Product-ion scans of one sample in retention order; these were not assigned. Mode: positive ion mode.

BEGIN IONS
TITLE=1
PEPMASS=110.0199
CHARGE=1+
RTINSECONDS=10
53.0390 4
72.9375 6
77.9989 9
81.0336 15
87.0041 100
88.0044 8
90.9472 4
96.0091 11
97.0096 5
END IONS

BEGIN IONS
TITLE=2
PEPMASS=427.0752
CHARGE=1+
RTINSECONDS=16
69.8780 3
90.0861 4
98.9752 8
116.9854 5
158.9963 17
170.9969 15
177.0064 8
182.9963 8
189.0079 8
201.0068 45
219.0176 23
237.0276 8
243.0173 23
261.0276 100
265.0216 7
279.0380 58
291.0393 6
321.0488 29
424.8342 5
427.0769 7
END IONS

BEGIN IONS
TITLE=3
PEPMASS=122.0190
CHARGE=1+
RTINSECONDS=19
56.9653 2
61.9284 1
62.9293 13
78.9973 3
79.0181 5
84.9598 24
95.0490 2
97.0075 23
99.0032 5
100.0244 2
102.9702 3
103.9556 2
104.0084 2
122.0191 100
END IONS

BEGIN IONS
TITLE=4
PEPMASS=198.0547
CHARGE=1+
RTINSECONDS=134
74.0968 3
74.9377 11
91.0542 15
92.9482 2
115.9641 100
133.9746 39
134.9725 2
156.9912 4
198.0549 19
END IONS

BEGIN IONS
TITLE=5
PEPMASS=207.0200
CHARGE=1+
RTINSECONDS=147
115.9641 100
116.9723 5
133.9746 33
156.9909 6
165.9911 6
184.0015 12
END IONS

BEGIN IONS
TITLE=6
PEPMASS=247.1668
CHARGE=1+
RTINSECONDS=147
70.0420 4
124.0870 100
220.0243 5
225.0431 35
226.1227 5
238.1938 5
END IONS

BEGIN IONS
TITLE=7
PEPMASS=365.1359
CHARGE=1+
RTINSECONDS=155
86.0298 2
90.0950 2
117.0490 2
184.8886 25
185.0421 48
203.0525 100
END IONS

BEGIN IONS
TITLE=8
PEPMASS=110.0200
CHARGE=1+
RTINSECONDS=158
67.0545 10
69.0450 2
77.9988 8
81.0701 2
87.0041 100
96.0094 12
END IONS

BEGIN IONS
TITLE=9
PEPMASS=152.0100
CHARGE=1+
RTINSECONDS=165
65.0641 11
75.8970 10
88.0044 100
89.0602 12
97.0101 25
127.1212 13
END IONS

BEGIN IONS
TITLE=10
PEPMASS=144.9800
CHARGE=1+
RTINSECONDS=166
62.9295 18
103.9556 12
121.9661 100
144.9821 6
END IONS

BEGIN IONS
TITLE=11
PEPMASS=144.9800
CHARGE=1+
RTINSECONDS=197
62.9294 17
103.9555 10
120.9648 2
121.9661 100
144.9820 6
END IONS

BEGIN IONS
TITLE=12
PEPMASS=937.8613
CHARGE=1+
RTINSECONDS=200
75.9391 5
197.0119 11
198.9909 9
213.0062 28
214.9856 48
229.0014 100
230.0031 5
232.9963 11
247.0116 18
473.9654 5
END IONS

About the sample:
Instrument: Q Exactive
Study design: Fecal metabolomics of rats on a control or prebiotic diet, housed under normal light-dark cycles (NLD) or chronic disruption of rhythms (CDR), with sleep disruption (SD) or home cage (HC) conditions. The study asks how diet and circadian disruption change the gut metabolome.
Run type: blank
Title: ONR Primary - Rat - fecal
MassIVE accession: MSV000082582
